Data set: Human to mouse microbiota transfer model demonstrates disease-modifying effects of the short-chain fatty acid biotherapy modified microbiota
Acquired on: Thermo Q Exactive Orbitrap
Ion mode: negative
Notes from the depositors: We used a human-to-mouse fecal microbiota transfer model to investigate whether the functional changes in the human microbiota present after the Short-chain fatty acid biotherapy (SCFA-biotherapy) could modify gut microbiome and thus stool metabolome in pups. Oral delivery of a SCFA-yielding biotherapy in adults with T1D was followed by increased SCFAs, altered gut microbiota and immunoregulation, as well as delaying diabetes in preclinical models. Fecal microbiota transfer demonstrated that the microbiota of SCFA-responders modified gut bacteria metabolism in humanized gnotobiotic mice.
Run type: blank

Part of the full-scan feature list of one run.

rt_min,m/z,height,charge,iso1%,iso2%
27.18,253.884,6.8e4,-,-,-
27.18,135.020,6.3e4,-,-,-
27.18,156.041,6.1e4,-,-,-
27.18,180.813,5.9e4,-,-,-
27.18,316.885,5.6e4,-,-,-
27.18,133.087,5.6e4,-,-,-
27.18,154.026,5.5e4,-,-,-
27.18,234.932,5.3e4,-,-,-
27.18,117.092,5.0e4,-,-,-
27.18,118.015,5.0e4,-,-,-
27.18,128.046,4.5e4,-,-,-
27.18,109.004,4.4e4,-,-,-
27.18,162.031,4.0e4,-,-,-
27.18,88.040,3.7e4,-,-,-
27.19,139.051,1.6e5,-,-,-
27.19,98.061,1.3e5,-,-,-
27.19,127.948,1.2e5,-,-,-
27.19,176.929,1.1e5,-,-,-
27.19,191.057,9.8e4,-,-,-
27.19,255.882,8.2e4,-,-,-
27.19,249.150,7.7e4,-,-,-
27.19,199.047,7.6e4,-,-,-
27.19,277.931,6.9e4,-,-,-
27.19,155.947,6.4e4,-,-,-
27.19,205.073,6.2e4,-,-,-
27.19,169.062,6.1e4,-,-,-
27.19,117.056,6.1e4,-,-,-
27.19,194.057,5.3e4,-,-,-
27.19,194.093,5.2e4,-,-,-
27.19,165.030,5.2e4,-,-,-
27.19,310.901,5.1e4,-,-,-
27.19,153.042,4.4e4,-,-,-
27.19,132.066,4.0e4,-,-,-
27.21,298.914,1.4e5,-,-,-
27.21,155.997,1.3e5,-,-,-
27.21,406.902,1.3e5,-,-,-
27.21,154.960,1.2e5,-,-,-
27.21,275.935,1.0e5,-,-,-
27.21,164.900,9.6e4,-,-,-
27.21,123.989,8.8e4,-,-,-
27.21,215.042,8.1e4,-,-,-
27.21,232.936,7.4e4,-,-,-
27.21,124.040,6.7e4,-,-,-
27.21,288.058,5.7e4,-,-,-
27.21,156.955,4.9e4,-,-,-
27.21,181.073,4.7e4,-,-,-
27.21,99.045,4.6e4,-,-,-
27.23,103.015,1.7e5,-,-,-
27.23,129.092,1.6e5,-,-,-
27.23,105.046,1.5e5,-,-,-
27.23,125.072,1.5e5,-,-,-
27.23,162.903,1.4e5,-,-,-
27.23,179.057,1.4e5,-,-,-
27.23,154.062,1.4e5,-,-,-
27.23,93.009,1.3e5,-,-,-
27.23,89.024,1.3e5,-,-,-
27.23,127.088,1.2e5,-,-,-
27.23,146.036,1.2e5,-,-,-
27.23,187.062,1.1e5,-,-,-
27.23,112.040,1.1e5,-,-,-
27.23,98.036,1.1e5,-,-,-
27.23,100.040,1.1e5,-,-,-
27.23,137.072,1.0e5,-,-,-
27.23,141.067,1.0e5,-,-,-
27.23,104.025,9.3e4,-,-,-
27.23,178.062,9.1e4,-,-,-
27.23,123.946,8.8e4,-,-,-
27.23,155.046,8.8e4,-,-,-
27.23,165.041,8.5e4,-,-,-
27.23,133.041,8.2e4,-,-,-
27.23,176.046,7.7e4,-,-,-
27.23,358.880,7.2e4,-,-,-
27.23,174.947,7.2e4,-,-,-
27.23,144.045,6.5e4,-,-,-
27.23,178.963,6.4e4,-,-,-
27.23,90.010,5.8e4,-,-,-
27.23,112.052,5.7e4,-,-,-
27.23,157.062,4.9e4,-,-,-
27.23,108.057,4.9e4,-,-,-
27.23,123.039,4.0e4,-,-,-
27.23,196.064,4.0e4,-,-,-
27.24,149.047,1.7e5,-,-,-
27.24,164.047,1.7e5,-,-,-
27.24,189.078,1.4e5,-,-,-
27.24,173.047,1.2e5,-,-,-
27.24,116.025,1.2e5,-,-,-
27.24,197.958,1.1e5,-,-,-
27.24,114.056,1.1e5,-,-,-
27.24,120.020,1.0e5,-,-,-
27.24,135.031,9.9e4,-,-,-
27.24,137.047,9.1e4,-,-,-
27.24,164.083,6.6e4,-,-,-
27.24,309.122,6.3e4,-,-,-
27.24,159.031,6.2e4,-,-,-
27.24,213.784,5.7e4,-,-,-
27.24,95.985,5.5e4,-,-,-
27.24,123.031,5.1e4,-,-,-
27.24,147.031,5.0e4,-,-,-
27.24,178.099,3.4e4,-,-,-
27.26,117.019,1.1e5,-,-,-
